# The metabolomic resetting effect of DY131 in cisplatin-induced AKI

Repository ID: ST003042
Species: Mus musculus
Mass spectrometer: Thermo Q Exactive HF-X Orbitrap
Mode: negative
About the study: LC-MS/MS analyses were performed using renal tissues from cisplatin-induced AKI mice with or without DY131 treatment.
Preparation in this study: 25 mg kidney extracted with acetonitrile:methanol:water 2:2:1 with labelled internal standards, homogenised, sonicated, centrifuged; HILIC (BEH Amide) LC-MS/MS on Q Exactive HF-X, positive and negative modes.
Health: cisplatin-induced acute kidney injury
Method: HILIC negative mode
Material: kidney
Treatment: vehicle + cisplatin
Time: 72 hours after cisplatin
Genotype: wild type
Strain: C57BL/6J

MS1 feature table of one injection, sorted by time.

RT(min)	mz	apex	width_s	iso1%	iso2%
1.00	194.045	8.5e4	5	-	-
1.00	807.517	8.4e4	9	-	-
1.00	215.164	6.0e4	10	-	-
1.00	228.990	5.3e4	11	-	-
1.01	295.227	2.4e5	4	-	-
1.01	482.120	2.0e5	8	-	-
1.01	221.154	1.9e5	6	-	-
1.01	220.064	1.7e5	4	-	-
1.01	158.008	1.0e5	14	-	-
1.01	360.149	9.0e4	5	-	-
1.01	193.008	4.1e4	20	-	-
1.02	377.246	2.7e5	4	-	-
1.02	309.170	2.3e5	5	-	-
1.02	269.212	2.0e5	4	-	-
1.02	244.137	1.9e5	7	-	-
1.02	736.493	1.3e5	9	-	-
1.02	127.002	1.0e5	10	-	-
1.02	912.576	8.0e4	11	-	-
1.02	201.024	6.5e4	12	-	-
1.02	725.530	5.6e4	12	-	-
1.04	271.227	2.1e5	6	-	-
1.04	228.051	1.0e5	4	-	-
1.04	267.196	9.6e4	5	-	-
1.04	100.003	6.2e4	5	-	-
1.06	220.046	2.6e5	3	-	-
1.06	874.596	1.8e5	17	51	-
1.06	792.578	1.5e5	16	-	-
1.06	721.503	1.3e5	9	-	-
1.06	342.247	7.5e4	8	-	-
1.06	229.944	4.9e4	4	-	-
1.07	217.002	1.1e5	30	-	-
1.07	221.066	4.8e4	7	-	-
1.07	162.055	4.4e4	5	-	-
1.07	194.012	3.8e4	8	-	-
1.09	892.608	2.7e5	19	55	28
1.09	888.576	1.4e5	20	-	-
1.09	90.985	1.1e5	16	-	-
1.09	891.593	9.4e4	14	-	-
1.09	714.507	4.7e4	8	-	-
1.10	824.582	1.3e5	17	-	-
1.10	234.033	4.4e4	11	-	-
1.11	325.274	2.6e5	7	25	-
1.11	220.917	1.8e5	15	-	-
1.11	166.993	1.4e5	35	-	-
1.11	239.164	9.2e4	8	-	-
1.11	264.091	6.8e4	7	-	-
1.11	437.074	4.9e4	8	-	-
1.13	243.044	2.7e5	11	-	-
1.13	890.589	1.7e5	16	-	-
1.13	181.017	1.4e5	5	-	-
1.13	889.577	8.9e4	13	-	-
1.13	154.036	6.0e4	14	-	-
1.13	964.591	3.0e4	5	-	-
1.14	85.003	2.5e5	41	-	-
1.14	112.050	2.3e5	16	-	-
1.14	169.086	1.6e5	9	-	-
1.14	848.582	1.3e5	8	-	-
1.14	223.081	1.0e5	5	-	-
1.16	222.914	1.8e5	20	-	-
1.16	218.049	1.4e5	19	-	-
1.16	185.117	1.1e5	11	-	-
1.16	107.043	5.3e4	15	-	-
1.17	826.594	1.4e5	31	63	-
1.17	320.081	1.4e5	17	-	-
1.19	163.006	1.3e5	5	-	-
1.19	243.196	5.5e4	7	-	-
1.20	224.911	7.5e4	13	-	-
1.20	191.019	4.7e4	27	-	-
1.20	158.911	3.9e4	8	-	-
1.22	174.016	1.0e5	5	-	-
1.23	202.050	2.7e5	15	-	-
1.23	236.059	2.6e5	10	-	-
1.23	71.013	1.9e5	19	-	-
1.23	451.090	9.1e4	10	-	-
1.23	158.060	3.7e4	10	-	-
1.25	182.012	9.8e4	7	-	-
1.25	331.060	9.0e4	7	-	-
1.25	187.133	3.7e4	10	-	-
1.26	213.149	5.4e4	12	-	-
1.26	253.029	5.3e4	10	-	-
1.28	110.043	9.1e4	15	-	-
1.28	202.995	8.4e4	10	-	-
1.28	980.584	5.2e4	8	-	-
1.29	326.187	4.0e4	11	-	-
1.29	103.980	3.4e4	6	-	-
1.31	825.583	6.9e4	19	-	-
1.31	215.164	4.6e4	8	-	-
1.31	122.600	4.0e4	12	-	-
1.31	215.001	3.3e4	7	-	-
1.34	838.559	9.1e4	13	-	-
1.34	308.970	5.0e4	4	-	-
1.35	179.996	1.5e5	34	-	-
1.35	920.612	1.0e5	6	-	-
1.35	199.097	9.1e4	13	-	-
1.35	217.065	8.8e4	14	-	-
1.35	185.081	7.2e4	11	-	-
1.35	344.946	6.6e4	5	-	-
1.37	902.604	2.7e5	7	52	26
1.37	196.010	2.7e5	10	-	-
1.37	422.994	1.7e5	5	-	-
